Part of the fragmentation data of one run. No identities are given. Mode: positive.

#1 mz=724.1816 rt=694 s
mz: 117.095 389.254 409.270 438.291 447.295 467.309 496.332 679.460 706.152 706.490 720.826 721.163 721.498 721.829
abundance: 247 233 240 324 315 284 246 285 337 403 608 1000 611 301

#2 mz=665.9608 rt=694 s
mz: 117.095 226.954 409.266 417.267 438.289 467.313 496.332 525.350 621.419 663.450 663.693 663.944 664.196 665.960
abundance: 303 664 406 343 478 379 430 435 319 510 1000 538 419 872

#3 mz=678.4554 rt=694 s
mz: 175.137 409.269 410.261 431.280 446.288 489.325 497.327 504.335 505.331 525.349 584.392 591.393 675.447 678.457
abundance: 88 76 76 93 61 75 75 68 74 65 83 67 62 1000

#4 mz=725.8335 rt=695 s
mz: 117.096 380.250 389.253 409.270 438.290 447.295 467.310 496.332 563.377 679.462 706.153 706.486 706.821 725.834
abundance: 63 67 59 83 91 77 96 63 60 67 77 98 58 1000

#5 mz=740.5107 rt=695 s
mz: 117.096 402.262 409.270 431.283 433.281 438.289 447.294 460.303 467.311 489.325 518.346 723.487 737.500 740.510
abundance: 41 38 41 48 37 46 39 45 46 46 38 37 45 1000

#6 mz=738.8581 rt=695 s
mz: 117.096 175.137 409.270 431.282 433.277 438.291 447.296 460.305 489.323 549.363 679.458 723.486 736.742 736.990
abundance: 725 647 661 877 658 1000 852 748 740 609 611 720 664 586

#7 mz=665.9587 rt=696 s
mz: 226.955 388.247 409.269 460.303 467.311 475.305 496.332 525.349 583.394 612.413 663.439 663.692 663.946 665.956
abundance: 470 309 277 313 417 274 278 305 255 247 479 354 278 1000

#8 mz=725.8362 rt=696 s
mz: 380.250 389.254 409.269 438.292 447.296 467.312 496.334 505.337 525.355 554.373 563.380 621.420 679.464 725.836
abundance: 52 48 80 89 69 77 68 57 60 42 52 53 65 1000

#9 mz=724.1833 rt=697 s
mz: 117.096 389.255 409.271 438.292 447.296 467.313 496.333 505.338 525.354 554.374 563.378 621.419 679.462 721.164
abundance: 546 672 751 856 1000 995 822 722 692 494 657 601 817 602

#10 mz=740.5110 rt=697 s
mz: 117.096 389.253 409.269 431.284 438.291 447.295 460.305 467.312 489.324 496.333 518.348 679.462 737.501 740.512
abundance: 34 32 41 45 44 35 41 46 43 33 35 38 44 1000

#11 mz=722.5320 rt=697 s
mz: 380.250 389.255 409.270 438.290 447.295 467.313 467.814 496.333 505.337 525.355 554.375 563.379 621.422 679.462
abundance: 572 702 1000 960 924 928 559 891 667 737 507 610 604 901

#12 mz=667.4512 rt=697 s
mz: 117.096 175.137 226.955 380.251 389.249 409.272 417.264 447.292 460.302 467.308 489.327 496.335 504.332 667.451
abundance: 85 61 126 79 64 70 67 57 67 64 56 63 58 1000

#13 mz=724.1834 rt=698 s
mz: 117.096 380.250 389.255 409.270 438.292 447.295 467.312 496.334 505.338 525.354 554.374 563.380 621.422 679.462
abundance: 586 563 725 717 912 1000 938 762 753 615 523 716 846 901

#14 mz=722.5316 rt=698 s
mz: 117.096 380.249 389.254 409.271 438.290 447.296 467.311 496.334 505.338 525.353 554.374 563.380 621.423 679.466
abundance: 533 551 680 835 1000 874 927 806 653 698 519 577 650 783

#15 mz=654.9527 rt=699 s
mz: 226.957 424.271 468.305 482.318 511.338 526.339 540.357 569.383 634.432 651.779 652.436 652.690 652.940 653.188
abundance: 492 512 458 608 480 465 619 660 518 561 1000 691 681 606

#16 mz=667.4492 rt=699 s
mz: 117.096 133.089 157.127 226.955 409.774 438.292 467.310 467.810 496.335 519.339 525.357 562.370 583.398 667.450
abundance: 83 57 61 80 66 85 108 71 103 60 64 60 95 1000

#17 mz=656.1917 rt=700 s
mz: 117.096 424.277 431.284 438.288 446.289 447.298 461.290 467.312 482.319 496.332 496.831 540.358 598.399 656.191
abundance: 62 51 43 58 46 39 42 40 39 63 42 38 38 1000

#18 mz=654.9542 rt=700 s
mz: 117.096 424.277 446.287 453.298 482.320 496.332 525.353 525.851 526.354 548.356 569.382 652.437 652.694 652.941
abundance: 562 949 550 845 683 618 613 538 695 579 596 1000 736 828

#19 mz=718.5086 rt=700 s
mz: 117.096 175.138 380.248 389.254 409.270 438.292 447.294 467.312 496.333 505.336 525.353 563.379 621.420 679.461
abundance: 1000 723 669 866 870 882 952 930 766 971 679 846 834 788

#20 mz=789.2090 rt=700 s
mz: 117.095 175.137 380.249 438.290 446.287 467.311 475.309 504.332 505.336 737.505 740.179 740.509 740.842 789.209
abundance: 53 38 41 43 34 37 50 37 35 38 49 47 46 1000

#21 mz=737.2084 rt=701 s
mz: 117.097 389.253 402.261 409.270 431.282 438.291 447.294 460.305 467.310 489.327 496.332 518.344 621.422 679.463
abundance: 748 695 849 831 1000 852 714 880 652 802 700 653 694 654

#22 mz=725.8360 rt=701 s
mz: 380.250 389.254 409.271 438.291 447.296 467.312 467.814 496.333 505.337 525.354 563.378 621.420 679.463 725.836
abundance: 44 52 61 82 63 72 39 67 52 56 49 48 56 1000

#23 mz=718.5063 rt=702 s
mz: 117.096 175.137 380.249 389.254 409.271 438.291 447.296 467.314 496.334 505.336 525.356 563.380 621.419 679.463
abundance: 771 662 567 676 849 765 1000 898 828 861 598 753 726 745

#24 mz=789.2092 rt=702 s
mz: 117.095 446.289 467.313 475.312 504.332 533.351 621.418 679.463 725.505 725.830 737.502 740.178 740.512 789.211
abundance: 33 45 36 36 40 43 37 41 34 35 33 35 32 1000

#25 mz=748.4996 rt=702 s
mz: 725.503 725.734 725.836 726.169 726.503 726.839 727.175 727.514 744.846 745.182 745.516 745.847 746.177 746.515
abundance: 954 24 1000 629 307 136 54 25 183 247 176 88 38 26

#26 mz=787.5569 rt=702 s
mz: 99.086 117.096 175.138 438.291 446.288 447.297 467.314 475.313 504.333 533.353 563.379 621.420 737.505 740.514
abundance: 599 1000 787 669 750 768 516 541 752 561 540 565 603 790

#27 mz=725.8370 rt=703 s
mz: 380.251 389.254 409.272 438.292 447.297 467.314 467.814 496.333 505.338 525.355 563.379 621.422 679.464 725.838
abundance: 45 46 62 66 60 71 38 65 50 47 42 47 55 1000

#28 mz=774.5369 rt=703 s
mz: 409.269 424.279 438.292 447.297 453.299 467.313 482.319 511.340 679.462 725.505 725.835 726.171 726.505 774.535
abundance: 42 48 47 40 37 43 38 51 37 110 135 86 48 1000

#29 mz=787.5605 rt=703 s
mz: 117.096 175.137 417.270 438.291 446.287 467.313 475.309 504.336 533.358 562.877 637.419 679.464 737.505 740.175
abundance: 1000 667 766 752 801 719 886 687 697 682 660 875 831 729

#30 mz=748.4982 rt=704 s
mz: 226.955 725.502 725.839 726.170 726.505 726.839 727.169 744.508 744.850 745.185 745.516 745.853 746.183 746.517
abundance: 23 895 1000 639 342 165 43 30 270 363 263 136 40 40

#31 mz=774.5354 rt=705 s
mz: 175.136 395.253 424.274 447.297 453.299 467.313 482.318 505.338 511.335 725.500 725.837 726.167 737.505 774.535
abundance: 36 36 42 36 46 39 40 37 41 99 98 62 37 1000

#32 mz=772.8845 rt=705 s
mz: 117.096 175.137 226.955 409.271 438.293 447.296 453.297 467.312 482.314 511.338 725.501 725.833 726.168 726.499
abundance: 527 340 373 312 377 365 547 353 336 393 834 1000 498 318

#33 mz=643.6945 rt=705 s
mz: 133.089 175.138 388.250 402.261 409.268 431.284 438.288 447.296 496.336 554.377 640.412 640.910 641.423 641.929
abundance: 277 383 291 370 264 385 388 375 337 264 792 1000 690 412

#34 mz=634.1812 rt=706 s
mz: 90.983 158.968 226.955 233.179 409.271 438.290 467.822 511.344 525.359 630.678 630.926 631.406 632.410 634.179
abundance: 53 160 292 36 42 43 40 44 36 93 41 123 73 1000

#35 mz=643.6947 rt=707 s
mz: 388.242 402.266 409.272 460.307 467.309 496.327 511.843 525.855 547.370 640.410 640.915 641.423 641.681 641.926
abundance: 307 318 350 405 340 403 364 320 321 1000 893 828 496 480

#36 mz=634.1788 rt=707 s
mz: 90.981 158.968 226.954 409.270 409.775 431.280 453.296 475.299 482.320 518.346 554.372 583.389 631.408 634.178
abundance: 33 118 185 39 35 39 33 37 36 37 45 42 107 1000

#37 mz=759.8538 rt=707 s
mz: 117.095 175.137 409.269 431.282 438.289 460.304 467.312 489.324 496.332 679.460 740.172 740.509 740.842 759.857
abundance: 63 54 43 69 54 45 57 52 54 47 98 130 52 1000

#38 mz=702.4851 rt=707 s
mz: 117.096 158.969 175.137 226.954 362.930 438.288 496.831 583.387 698.948 699.453 699.969 700.212 700.459 702.483
abundance: 451 398 306 1000 304 318 334 339 459 441 624 438 498 650

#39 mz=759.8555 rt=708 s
mz: 117.095 431.278 438.290 447.291 467.309 489.320 496.330 525.348 547.363 740.171 740.505 740.842 756.494 759.855
abundance: 38 55 44 38 41 38 40 48 39 76 88 50 39 1000

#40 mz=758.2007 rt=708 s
mz: 117.094 175.136 431.282 433.278 467.305 491.320 737.501 740.172 740.506 754.846 755.180 755.517 755.850 756.497
abundance: 513 492 518 406 469 410 448 481 467 540 1000 680 538 545

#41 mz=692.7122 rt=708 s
mz: 380.245 409.266 467.306 467.806 475.303 496.330 555.363 577.373 612.411 656.445 678.464 689.210 689.451 692.712
abundance: 61 61 60 81 63 95 62 66 61 59 62 117 107 1000

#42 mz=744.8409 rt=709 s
mz: 447.292 467.309 525.351 679.461 725.494 725.833 726.168 726.501 737.497 740.840 741.173 741.507 743.251 744.842
abundance: 87 113 86 105 633 589 377 180 105 89 248 154 83 1000

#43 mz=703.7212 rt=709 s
mz: 117.094 133.087 175.137 186.130 226.954 380.243 438.288 453.295 467.305 496.330 518.340 525.351 700.962 703.718
abundance: 105 86 93 100 365 99 127 87 117 102 93 94 96 1000

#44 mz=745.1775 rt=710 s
mz: 409.268 438.290 447.293 467.310 496.332 525.350 679.463 725.499 725.832 726.166 726.502 737.500 743.509 745.179
abundance: 72 91 74 73 64 68 68 362 420 269 109 70 70 1000

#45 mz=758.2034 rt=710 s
mz: 175.137 389.253 402.261 431.280 438.289 447.296 460.304 467.309 489.321 496.333 563.379 665.440 755.187 755.518
abundance: 881 708 837 703 817 831 874 1000 870 669 705 686 931 854

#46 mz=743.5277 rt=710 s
mz: 438.288 447.295 467.313 496.328 525.351 679.461 725.498 725.831 726.167 740.175 740.509 740.841 741.176 741.513
abundance: 125 109 105 91 100 105 397 360 169 581 1000 611 358 174

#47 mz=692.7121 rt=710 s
mz: 438.291 446.289 447.288 467.309 496.329 511.338 525.349 526.845 554.370 555.364 620.407 689.211 689.456 692.715
abundance: 87 63 72 78 79 81 96 61 66 63 68 90 71 1000

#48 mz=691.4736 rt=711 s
mz: 99.085 175.136 380.250 388.246 389.251 391.236 438.290 446.284 447.288 467.311 489.320 688.959 689.205 689.452
abundance: 512 422 448 465 418 394 666 521 456 387 463 633 455 1000

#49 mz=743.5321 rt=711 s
mz: 409.272 438.291 447.297 467.313 496.334 525.354 725.505 725.835 726.173 740.178 740.513 740.848 741.184 741.516
abundance: 189 182 174 202 203 165 403 347 231 600 1000 613 244 161

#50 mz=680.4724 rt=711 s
mz: 175.140 504.327 533.346 540.363 584.894 666.952 677.212 677.414 677.957 678.208 678.459 678.707 678.955 680.470
abundance: 191 199 197 186 231 185 243 1000 904 856 839 398 287 248

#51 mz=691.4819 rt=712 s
mz: 99.085 380.251 438.288 446.291 447.294 467.314 496.326 525.353 526.339 584.395 670.960 688.964 689.217 689.458
abundance: 543 857 563 599 622 897 581 539 521 624 936 799 729 1000

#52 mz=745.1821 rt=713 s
mz: 409.271 438.291 447.295 467.312 496.334 505.336 525.354 563.379 621.418 725.499 725.835 726.169 737.502 745.183
abundance: 81 78 72 93 71 62 54 54 54 98 126 67 68 1000

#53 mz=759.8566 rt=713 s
mz: 175.138 375.236 402.263 409.270 431.283 438.291 447.296 460.304 467.313 489.321 496.330 547.367 723.488 759.859
abundance: 32 32 43 46 36 45 36 42 42 39 44 35 33 1000

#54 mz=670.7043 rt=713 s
mz: 117.097 226.956 446.286 482.316 511.336 519.337 606.404 656.190 666.956 667.200 667.451 667.700 667.952 670.703
abundance: 46 52 51 52 51 56 47 57 46 278 269 155 84 1000

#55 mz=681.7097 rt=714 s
mz: 117.097 417.269 439.284 475.312 504.334 533.354 548.361 570.377 591.394 678.209 678.415 678.455 679.464 681.711
abundance: 41 58 46 62 53 46 44 44 41 69 57 72 45 1000

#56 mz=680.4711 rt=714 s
mz: 117.096 460.304 467.309 504.330 525.351 526.349 677.209 677.406 677.463 677.953 678.200 678.456 678.709 680.464
abundance: 299 253 259 271 299 343 376 1000 496 627 683 796 260 291

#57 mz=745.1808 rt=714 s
mz: 380.249 389.253 409.269 438.289 447.294 467.310 496.331 525.353 621.419 679.460 725.497 725.833 737.503 745.182
abundance: 54 48 74 78 60 79 69 59 49 54 60 60 58 1000

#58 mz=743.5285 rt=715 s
mz: 117.096 380.249 389.253 409.270 438.291 447.295 467.309 496.333 505.334 525.351 679.460 737.501 740.176 740.506
abundance: 467 446 453 596 588 604 642 512 521 499 535 565 433 1000

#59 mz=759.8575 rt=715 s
mz: 117.095 409.270 431.282 438.290 447.295 460.304 467.311 489.323 496.331 518.344 525.355 547.364 723.484 759.856
abundance: 31 40 43 36 35 38 39 44 36 32 37 33 33 1000

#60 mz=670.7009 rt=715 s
mz: 405.252 410.261 461.291 497.325 511.340 540.358 555.363 591.389 613.411 667.197 667.446 667.699 667.948 670.702
abundance: 33 34 37 35 40 38 34 37 32 135 101 51 48 1000

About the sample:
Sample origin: Mus musculus
MS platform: impact
Extract: 50% methanol
Material: feces
Treatment: Trypanosoma cruzi infection (CL+Luc)
Time: day 3 post-infection
Health: Chagas disease (infected)
Latitude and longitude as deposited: 32.84 N, 117.26 W
Method: LC-MS C18 positive ESI, maXis Impact
Infection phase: post
Keywords: Chagas, fecal, Trypanosoma cruzi
Accession: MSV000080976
